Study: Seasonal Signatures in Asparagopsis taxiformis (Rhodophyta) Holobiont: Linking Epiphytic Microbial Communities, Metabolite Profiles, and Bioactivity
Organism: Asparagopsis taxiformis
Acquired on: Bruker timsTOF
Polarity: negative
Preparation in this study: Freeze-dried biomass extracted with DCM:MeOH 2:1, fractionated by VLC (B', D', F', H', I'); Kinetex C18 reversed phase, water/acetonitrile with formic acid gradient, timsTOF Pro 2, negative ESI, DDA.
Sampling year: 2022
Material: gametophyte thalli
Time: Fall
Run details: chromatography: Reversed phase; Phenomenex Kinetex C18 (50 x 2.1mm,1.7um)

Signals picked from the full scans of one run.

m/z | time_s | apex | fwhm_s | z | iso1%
552.6806 | 453 | 1.7e3 | 22 | - | -
628.6082 | 453 | 1.5e3 | 4 | - | -
510.6554 | 453 | 1.4e3 | 11 | - | -
332.7415 | 453 | 1.3e3 | 10 | - | -
754.5021 | 454 | 1.4e3 | 12 | - | -
326.7522 | 456 | 2.3e3 | 7 | - | -
324.7545 | 456 | 2.3e3 | 20 | - | -
144.9649 | 456 | 1.4e3 | 14 | - | -
554.6787 | 456 | 1.3e3 | 7 | - | -
498.7409 | 458 | 4.0e3 | 5 | - | -
297.2441 | 458 | 3.3e3 | 10 | - | -
496.7434 | 458 | 3.1e3 | 5 | - | -
500.7394 | 458 | 2.7e3 | 5 | - | -
226.8341 | 458 | 1.5e3 | 15 | - | -
892.3361 | 459 | 5.2e3 | 4 | - | -
345.2476 | 459 | 5.0e3 | 8 | - | -
890.3374 | 460 | 5.8e3 | 4 | - | -
888.3385 | 460 | 4.8e3 | 4 | - | -
886.3411 | 460 | 3.0e3 | 4 | - | -
894.3339 | 460 | 2.4e3 | 4 | - | -
460.6713 | 461 | 4.3e3 | 8 | - | -
476.3423 | 461 | 2.8e3 | 12 | - | -
315.1970 | 461 | 2.7e3 | 5 | - | -
458.6735 | 461 | 2.5e3 | 9 | - | -
462.6690 | 461 | 2.4e3 | 13 | - | -
654.6589 | 461 | 1.5e3 | 5 | - | -
659.6608 | 461 | 1.5e3 | 4 | - | -
556.6073 | 462 | 2.2e3 | 9 | - | -
100.9863 | 462 | 2.0e3 | 150 | - | -
510.7409 | 464 | 1.7e3 | 4 | - | -
246.8986 | 468 | 1.9e3 | 62 | - | -
263.1656 | 469 | 3.1e3 | 6 | - | -
618.6087 | 470 | 3.3e3 | 24 | - | -
614.6119 | 470 | 1.8e3 | 24 | - | -
616.6100 | 471 | 3.3e3 | 27 | - | -
620.6065 | 471 | 2.0e3 | 24 | - | -
433.2597 | 472 | 2.9e3 | 5 | - | -
546.7185 | 472 | 2.0e3 | 5 | - | -
672.5915 | 474 | 5.3e3 | 8 | - | -
626.6446 | 474 | 4.8e3 | 6 | - | -
586.6708 | 474 | 4.8e3 | 8 | - | -
628.6425 | 475 | 4.7e3 | 6 | - | -
273.1500 | 475 | 4.3e3 | 5 | - | -
670.5941 | 475 | 3.8e3 | 6 | - | -
674.5903 | 475 | 3.8e3 | 6 | - | -
630.6395 | 475 | 3.4e3 | 6 | - | -
624.6464 | 475 | 2.5e3 | 5 | - | -
419.2806 | 475 | 2.2e3 | 10 | - | -
734.5697 | 478 | 1.7e3 | 33 | - | -
596.5624 | 479 | 6.0e3 | 8 | - | -
512.7569 | 479 | 5.7e3 | 7 | - | -
640.5516 | 479 | 5.3e3 | 7 | - | -
590.5687 | 479 | 4.2e3 | 8 | - | -
510.7587 | 479 | 4.0e3 | 6 | - | -
514.7558 | 479 | 3.8e3 | 6 | - | -
642.5499 | 479 | 3.6e3 | 8 | - | -
638.5534 | 479 | 3.2e3 | 10 | - | -
638.6323 | 479 | 2.8e3 | 9 | - | -
736.5684 | 480 | 5.0e3 | 13 | - | -
720.4388 | 482 | 6.1e3 | 7 | - | -
242.7503 | 482 | 5.3e3 | 8 | - | -
632.5204 | 482 | 4.6e3 | 7 | - | -
766.4261 | 482 | 4.6e3 | 8 | - | -
674.4901 | 482 | 4.4e3 | 7 | - | -
572.6023 | 482 | 4.2e3 | 9 | - | -
562.6008 | 482 | 4.1e3 | 8 | - | -
556.6067 | 482 | 4.1e3 | 8 | - | -
676.4886 | 482 | 4.1e3 | 7 | - | -
416.7633 | 482 | 4.0e3 | 9 | - | -
722.4363 | 482 | 4.0e3 | 6 | - | -
414.7648 | 482 | 4.0e3 | 8 | - | -
716.4430 | 482 | 3.9e3 | 6 | - | -
644.5083 | 482 | 3.9e3 | 6 | - | -
764.4280 | 482 | 3.8e3 | 7 | - | -
578.5966 | 482 | 3.8e3 | 8 | - | -
768.4243 | 482 | 3.5e3 | 8 | - | -
672.4923 | 482 | 3.0e3 | 7 | - | -
690.5006 | 482 | 2.8e3 | 11 | - | -
742.5631 | 482 | 2.0e3 | 15 | - | -
680.5068 | 482 | 1.8e3 | 6 | - | -
130.9441 | 482 | 1.6e3 | 10 | - | -
277.2181 | 485 | 3.5e3 | 10 | - | -
697.5223 | 485 | 2.2e3 | 38 | - | -
702.5135 | 486 | 1.4e3 | 16 | - | -
491.3233 | 488 | 2.3e3 | 11 | - | -
410.2658 | 488 | 1.3e3 | 9 | - | -
461.3641 | 490 | 2.9e3 | 8 | - | -
441.2653 | 492 | 2.8e3 | 11 | - | -
499.2098 | 492 | 2.2e3 | 6 | - | -
332.7423 | 492 | 1.5e3 | 8 | - | -
451.2073 | 493 | 4.9e3 | 8 | - | -
489.1840 | 493 | 4.2e3 | 12 | - | -
453.2048 | 493 | 4.2e3 | 8 | - | -
487.1866 | 493 | 3.8e3 | 11 | - | -
511.2280 | 493 | 2.7e3 | 8 | - | -
513.2260 | 493 | 2.4e3 | 9 | - | -
678.6219 | 494 | 4.6e3 | 7 | - | -
465.2898 | 494 | 4.4e3 | 11 | - | -
297.2443 | 494 | 3.3e3 | 12 | - | -
676.6240 | 494 | 3.1e3 | 9 | - | -
431.3014 | 494 | 2.4e3 | 8 | - | -
680.6193 | 494 | 2.3e3 | 6 | - | -
138.8753 | 494 | 2.1e3 | 214 | - | -
642.6617 | 496 | 5.8e3 | 7 | - | -
644.6608 | 496 | 5.7e3 | 9 | - | -
640.6638 | 496 | 3.5e3 | 7 | - | -
646.6586 | 496 | 3.0e3 | 7 | - | -
498.8055 | 496 | 2.3e3 | 6 | - | -
776.5587 | 496 | 1.6e3 | 6 | - | -
652.5299 | 499 | 4.3e3 | 8 | - | -
443.1422 | 499 | 2.0e3 | 51 | - | -
331.2881 | 499 | 1.7e3 | 6 | - | -
430.2495 | 499 | 1.3e3 | 13 | - | -
136.8777 | 501 | 1.9e3 | 147 | - | -
172.9106 | 504 | 5.6e3 | 9 | - | -
581.1182 | 504 | 4.8e3 | 8 | - | -
545.1993 | 504 | 4.7e3 | 8 | - | -
579.1197 | 504 | 4.4e3 | 8 | - | -
186.9262 | 504 | 3.6e3 | 9 | - | -
627.1053 | 504 | 1.7e3 | 6 | - | -
345.2834 | 504 | 1.4e3 | 34 | - | -
184.8638 | 505 | 2.5e3 | 50 | - | -
134.9732 | 507 | 1.7e3 | 72 | - | -
511.3293 | 509 | 1.5e3 | 15 | - | -
756.5317 | 510 | 1.9e3 | 8 | - | -
804.4785 | 513 | 4.6e3 | 7 | - | -
740.5642 | 513 | 4.6e3 | 8 | - | -
798.4832 | 513 | 4.2e3 | 7 | - | -
525.3436 | 513 | 3.2e3 | 27 | - | -
742.5609 | 513 | 2.0e3 | 8 | - | -
433.3322 | 515 | 2.6e3 | 6 | - | -
369.2806 | 515 | 1.7e3 | 41 | - | -
429.2475 | 517 | 4.6e3 | 68 | - | -
270.2527 | 517 | 1.9e3 | 25 | - | -
403.2886 | 517 | 1.5e3 | 33 | - | -
327.1803 | 517 | 1.5e3 | 26 | - | -
329.2127 | 518 | 3.1e3 | 6 | - | -
365.2189 | 518 | 2.1e3 | 39 | - | -
489.2691 | 518 | 2.1e3 | 71 | - | -
469.2384 | 519 | 1.8e3 | 75 | - | -
332.8957 | 520 | 2.1e3 | 5 | - | -
430.2500 | 520 | 1.4e3 | 13 | - | -
334.3123 | 526 | 4.3e3 | 6 | - | -
341.2703 | 529 | 3.2e3 | 8 | - | -
154.9475 | 529 | 1.9e3 | 87 | - | -
285.2630 | 529 | 1.4e3 | 19 | - | -
534.3030 | 530 | 6.1e3 | 6 | - | -
350.3067 | 530 | 4.7e3 | 15 | 1 | 30
428.3380 | 530 | 4.1e3 | 13 | - | -
368.3175 | 530 | 1.8e3 | 7 | - | -
465.2245 | 532 | 2.7e3 | 51 | - | -
172.9581 | 532 | 2.0e3 | 95 | - | -
284.7417 | 532 | 1.4e3 | 11 | - | -
427.0566 | 534 | 4.8e3 | 6 | - | -
305.2482 | 534 | 1.3e3 | 10 | - | -
284.2600 | 535 | 5.8e3 | 57 | - | -
345.0728 | 537 | 5.8e3 | 8 | - | -
323.2207 | 537 | 4.4e3 | 7 | - | -
672.2933 | 537 | 4.4e3 | 20 | 1 | 29
295.2263 | 537 | 4.2e3 | 7 | - | -
561.4381 | 537 | 3.7e3 | 7 | - | -
337.2367 | 537 | 2.8e3 | 7 | - | -
663.5044 | 537 | 1.9e3 | 7 | - | -
724.5850 | 537 | 1.1e3 | 7 | - | -
786.5025 | 539 | 5.4e3 | 10 | - | -
788.5003 | 539 | 4.2e3 | 8 | - | -
658.2781 | 539 | 3.9e3 | 23 | - | -
729.6263 | 539 | 3.0e3 | 10 | - | -
790.4972 | 539 | 2.6e3 | 7 | - | -
784.5047 | 539 | 2.6e3 | 7 | - | -
467.2317 | 540 | 5.1e3 | 66 | 1 | 36
496.2825 | 540 | 3.8e3 | 34 | 1 | 35
487.1921 | 540 | 2.8e3 | 75 | - | -
355.3221 | 540 | 2.1e3 | 10 | - | -
456.2702 | 540 | 1.8e3 | 27 | - | -
476.2762 | 542 | 4.9e3 | 28 | 1 | 30
116.9726 | 542 | 1.9e3 | 53 | - | -
405.0372 | 542 | 1.8e3 | 25 | - | -
332.2962 | 542 | 1.8e3 | 32 | - | -
521.2200 | 542 | 1.6e3 | 21 | - | -
536.2951 | 542 | 1.3e3 | 18 | - | -
556.3017 | 543 | 2.2e3 | 38 | - | -
411.1701 | 545 | 2.0e3 | 23 | - | -
641.3067 | 545 | 1.8e3 | 34 | - | -
305.0035 | 545 | 1.8e3 | 30 | - | -
525.2110 | 545 | 1.6e3 | 39 | - | -
667.3065 | 545 | 1.4e3 | 19 | - | -
425.1859 | 547 | 1.9e3 | 36 | - | -
679.2779 | 547 | 1.5e3 | 12 | - | -
345.0155 | 547 | 1.4e3 | 22 | - | -
489.3014 | 549 | 4.7e3 | 10 | - | -
677.2786 | 549 | 2.1e3 | 46 | - | -
678.2776 | 549 | 1.9e3 | 23 | - | -
331.0565 | 550 | 4.0e3 | 7 | - | -
468.2270 | 552 | 3.0e3 | 7 | - | -
469.2294 | 552 | 1.7e3 | 51 | - | -
436.3019 | 556 | 4.1e3 | 7 | - | -
599.5445 | 558 | 2.8e3 | 16 | - | -
221.1548 | 558 | 2.1e3 | 145 | - | -
127.0015 | 558 | 1.8e3 | 64 | - | -
401.2911 | 559 | 4.7e3 | 7 | - | -
288.7788 | 559 | 2.4e3 | 74 | - | -
455.2712 | 561 | 3.1e3 | 48 | - | -
410.2663 | 561 | 3.0e3 | 64 | - | -
530.4668 | 561 | 1.2e3 | 14 | - | -
447.2373 | 563 | 3.8e3 | 56 | - | -
186.9262 | 563 | 3.2e3 | 9 | - | -
299.0271 | 564 | 2.7e3 | 13 | - | -
307.2647 | 566 | 2.2e3 | 11 | - | -
345.2835 | 568 | 1.2e3 | 20 | - | -
236.9163 | 570 | 4.6e3 | 82 | - | -
652.2876 | 572 | 3.4e3 | 11 | - | -
305.2489 | 572 | 2.9e3 | 18 | - | -
238.9125 | 572 | 1.9e3 | 80 | - | -
488.2588 | 572 | 1.7e3 | 8 | - | -
715.4583 | 574 | 4.6e3 | 11 | 1 | 45
411.2579 | 574 | 2.7e3 | 91 | - | -
423.4209 | 574 | 2.3e3 | 102 | - | -
701.4435 | 574 | 1.7e3 | 8 | - | -
720.2955 | 576 | 4.0e3 | 11 | - | -
328.2859 | 576 | 3.1e3 | 11 | - | -
734.3096 | 578 | 1.8e3 | 8 | - | -
453.3952 | 578 | 1.6e3 | 49 | - | -
625.5589 | 581 | 2.9e3 | 13 | - | -
369.3013 | 585 | 5.8e3 | 9 | - | -
669.6215 | 585 | 1.7e3 | 8 | - | -
560.2781 | 587 | 3.1e3 | 15 | - | -
456.2703 | 587 | 2.8e3 | 15 | - | -
493.3898 | 587 | 2.2e3 | 9 | - | -
600.2904 | 587 | 1.4e3 | 9 | - | -
536.2946 | 589 | 5.1e3 | 17 | 1 | 33
305.0034 | 589 | 5.1e3 | 17 | - | -
345.0157 | 589 | 4.2e3 | 17 | - | -
435.2970 | 589 | 2.3e3 | 83 | - | -
540.2727 | 589 | 1.5e3 | 9 | - | -
580.2846 | 589 | 1.3e3 | 8 | - | -
488.2572 | 591 | 5.2e3 | 9 | - | -
612.2724 | 591 | 4.1e3 | 9 | - | -
448.2435 | 591 | 2.6e3 | 9 | - | -
620.2971 | 591 | 2.1e3 | 11 | - | -
468.2495 | 591 | 2.0e3 | 8 | - | -
648.2478 | 591 | 1.6e3 | 8 | - | -
759.5429 | 591 | 1.4e3 | 8 | - | -
345.2830 | 591 | 1.3e3 | 15 | - | -
563.2488 | 593 | 1.7e3 | 52 | - | -
421.1489 | 593 | 1.4e3 | 32 | - | -
735.3668 | 595 | 5.2e3 | 7 | - | -
733.3685 | 595 | 4.6e3 | 6 | - | -
757.6559 | 595 | 3.3e3 | 7 | - | -
731.4498 | 595 | 3.1e3 | 7 | - | -
555.4629 | 595 | 2.4e3 | 8 | - | -
457.2600 | 597 | 1.4e3 | 19 | - | -
441.2631 | 598 | 6.1e3 | 67 | - | -
479.3742 | 602 | 4.5e3 | 20 | - | -
465.3077 | 602 | 3.7e3 | 58 | - | -
818.3091 | 602 | 2.2e3 | 41 | - | -
397.3327 | 604 | 3.6e3 | 15 | - | -
451.4525 | 604 | 2.7e3 | 86 | - | -
429.2136 | 604 | 1.6e3 | 43 | - | -
555.2674 | 606 | 2.6e3 | 122 | - | -
442.2657 | 606 | 2.0e3 | 60 | - | -
239.0611 | 606 | 1.6e3 | 11 | - | -
722.5013 | 606 | 1.0e3 | 17 | - | -
832.3239 | 608 | 4.0e3 | 39 | 1 | 43
326.2705 | 608 | 2.2e3 | 9 | - | -
733.4340 | 608 | 1.7e3 | 17 | - | -
631.2049 | 609 | 5.0e3 | 7 | - | -
583.2004 | 609 | 4.9e3 | 7 | - | -
126.9222 | 609 | 4.2e3 | 13 | - | -
587.1971 | 609 | 4.1e3 | 9 | - | -
124.9245 | 609 | 3.9e3 | 17 | - | -
621.1751 | 609 | 3.2e3 | 7 | - | -
554.5159 | 609 | 1.8e3 | 11 | - | -
345.2823 | 609 | 1.2e3 | 13 | - | -
328.2861 | 611 | 6.0e3 | 9 | - | -
734.3102 | 611 | 3.4e3 | 9 | - | -
456.2728 | 613 | 3.2e3 | 15 | - | -
626.2713 | 613 | 3.1e3 | 15 | - | -
807.5374 | 615 | 1.6e3 | 28 | - | -
311.2961 | 617 | 5.7e3 | 9 | - | -
456.8717 | 617 | 2.6e3 | 8 | - | -
851.4914 | 617 | 2.6e3 | 35 | - | -
523.3932 | 617 | 2.5e3 | 107 | - | -
714.3407 | 617 | 2.1e3 | 21 | - | -
466.3104 | 617 | 1.6e3 | 30 | - | -
365.2653 | 619 | 4.3e3 | 61 | 1 | 30
853.4877 | 619 | 2.3e3 | 33 | - | -
352.2052 | 619 | 1.4e3 | 32 | - | -
407.3533 | 621 | 5.8e3 | 8 | - | -
484.3056 | 621 | 1.9e3 | 13 | - | -
404.3286 | 621 | 1.3e3 | 24 | - | -
332.2967 | 623 | 5.6e3 | 19 | - | -
496.2827 | 623 | 5.5e3 | 17 | 1 | 29
405.0372 | 623 | 5.4e3 | 15 | - | -
391.0214 | 623 | 5.1e3 | 15 | - | -
305.0040 | 623 | 1.9e3 | 11 | - | -
703.3313 | 623 | 1.3e3 | 9 | - | -
677.2824 | 625 | 4.6e3 | 17 | - | -
678.2786 | 625 | 4.3e3 | 15 | - | -
345.0166 | 625 | 1.8e3 | 9 | - | -
536.2955 | 625 | 1.7e3 | 11 | - | -
477.2792 | 625 | 1.6e3 | 11 | - | -
556.2700 | 625 | 1.3e3 | 11 | - | -
665.4894 | 626 | 1.7e3 | 52 | - | -
763.5755 | 626 | 1.3e3 | 26 | - | -
496.4018 | 628 | 4.8e3 | 7 | - | -
351.2033 | 630 | 4.2e3 | 93 | - | -
915.5998 | 630 | 2.9e3 | 13 | 1 | 55
889.4648 | 630 | 1.5e3 | 15 | - | -
276.8196 | 630 | 1.2e3 | 9 | - | -
570.5107 | 632 | 5.2e3 | 11 | 1 | 45
745.5114 | 632 | 4.5e3 | 11 | 1 | 42
662.3275 | 632 | 3.8e3 | 11 | - | -
921.4004 | 632 | 3.0e3 | 11 | - | -
897.3542 | 632 | 2.5e3 | 7 | - | -
363.1853 | 632 | 2.5e3 | 105 | - | -
461.3625 | 632 | 2.4e3 | 9 | - | -
907.3846 | 632 | 1.9e3 | 7 | - | -
367.2626 | 632 | 1.8e3 | 54 | - | -
378.2958 | 632 | 1.5e3 | 31 | - | -
665.5366 | 632 | 1.4e3 | 63 | - | -
864.5208 | 632 | 1.2e3 | 13 | - | -
761.5434 | 634 | 4.1e3 | 13 | 1 | 57
735.4819 | 634 | 2.5e3 | 11 | - | -
750.3053 | 634 | 2.5e3 | 13 | - | -
606.4871 | 634 | 2.3e3 | 11 | - | -
865.5707 | 634 | 2.0e3 | 9 | - | -
838.5762 | 634 | 1.3e3 | 15 | - | -
747.5284 | 635 | 2.6e3 | 18 | - | -
855.5437 | 635 | 1.7e3 | 11 | - | -
695.4718 | 635 | 1.7e3 | 22 | - | -
729.4360 | 637 | 2.2e3 | 11 | - | -
411.1696 | 637 | 1.8e3 | 85 | - | -
715.4223 | 637 | 1.6e3 | 11 | - | -
468.2350 | 637 | 1.5e3 | 11 | - | -
123.9021 | 637 | 1.3e3 | 17 | - | -
344.2811 | 639 | 4.9e3 | 17 | - | -
328.2860 | 639 | 4.4e3 | 13 | - | -
664.4904 | 639 | 3.7e3 | 95 | - | -
735.5271 | 639 | 2.4e3 | 73 | - | -
746.3466 | 639 | 2.2e3 | 22 | - | -
736.2893 | 641 | 5.9e3 | 15 | 1 | 36
734.3096 | 641 | 5.7e3 | 33 | 1 | 28
548.4252 | 641 | 3.9e3 | 102 | 1 | 49
403.3250 | 641 | 3.5e3 | 95 | - | -
198.8978 | 641 | 2.6e3 | 48 | - | -
345.2836 | 641 | 2.4e3 | 18 | - | -
726.2606 | 641 | 2.2e3 | 13 | - | -
365.2853 | 641 | 2.2e3 | 11 | - | -
144.9649 | 641 | 2.0e3 | 145 | - | -
421.1492 | 641 | 1.6e3 | 39 | - | -
487.3659 | 641 | 1.6e3 | 26 | - | -
732.2942 | 643 | 6.0e3 | 7 | - | -
311.2960 | 643 | 5.7e3 | 13 | - | -
409.3117 | 643 | 3.6e3 | 9 | - | -
196.8430 | 643 | 1.8e3 | 33 | - | -
198.8401 | 643 | 1.5e3 | 17 | - | -
419.1518 | 645 | 3.6e3 | 111 | - | -
511.2605 | 645 | 1.7e3 | 87 | - | -
486.2735 | 645 | 1.5e3 | 20 | - | -
785.5437 | 647 | 3.6e3 | 22 | - | -
751.5370 | 647 | 2.0e3 | 33 | - | -
771.5271 | 647 | 2.0e3 | 25 | - | -
761.5062 | 647 | 1.9e3 | 29 | - | -
614.5376 | 648 | 5.4e3 | 15 | 1 | 44
713.4320 | 648 | 3.1e3 | 17 | - | -
605.4466 | 648 | 2.9e3 | 53 | - | -
650.5144 | 648 | 2.7e3 | 7 | - | -
154.9477 | 648 | 2.7e3 | 63 | - | -
365.2190 | 648 | 2.4e3 | 87 | - | -
172.9581 | 650 | 5.4e3 | 30 | - | -
718.8410 | 650 | 5.1e3 | 13 | - | -
707.4091 | 650 | 3.6e3 | 11 | - | -
429.2134 | 650 | 3.0e3 | 7 | - | -
232.9253 | 650 | 2.8e3 | 9 | - | -
720.4975 | 650 | 2.6e3 | 13 | - | -
651.5191 | 650 | 1.9e3 | 7 | - | -
779.5186 | 650 | 1.9e3 | 32 | - | -
421.2813 | 650 | 1.8e3 | 123 | - | -
540.3287 | 650 | 1.7e3 | 50 | - | -
645.5137 | 650 | 1.7e3 | 42 | - | -
1175.7764 | 652 | 5.9e3 | 15 | 1 | 83
719.8117 | 652 | 5.6e3 | 15 | - | -
719.8792 | 652 | 5.5e3 | 15 | 3 | 66
925.3860 | 652 | 4.8e3 | 15 | 1 | 49
501.4169 | 652 | 4.6e3 | 57 | 1 | 41
720.0456 | 652 | 4.4e3 | 15 | 2 | 105
479.3055 | 652 | 4.3e3 | 43 | - | -
618.2827 | 652 | 4.2e3 | 15 | - | -
740.2182 | 652 | 3.7e3 | 11 | - | -
527.4478 | 652 | 3.7e3 | 33 | 1 | 42
705.0490 | 652 | 3.5e3 | 15 | 1 | 61
705.0901 | 652 | 3.4e3 | 15 | 1 | 52
704.8315 | 652 | 3.4e3 | 11 | - | -
704.9490 | 652 | 3.2e3 | 11 | - | -
704.7680 | 652 | 3.1e3 | 15 | 3 | 103
704.7317 | 652 | 3.1e3 | 15 | - | -
514.2734 | 652 | 3.0e3 | 13 | - | -
705.6399 | 652 | 2.8e3 | 15 | 3 | 93
121.0296 | 652 | 2.8e3 | 25 | - | -
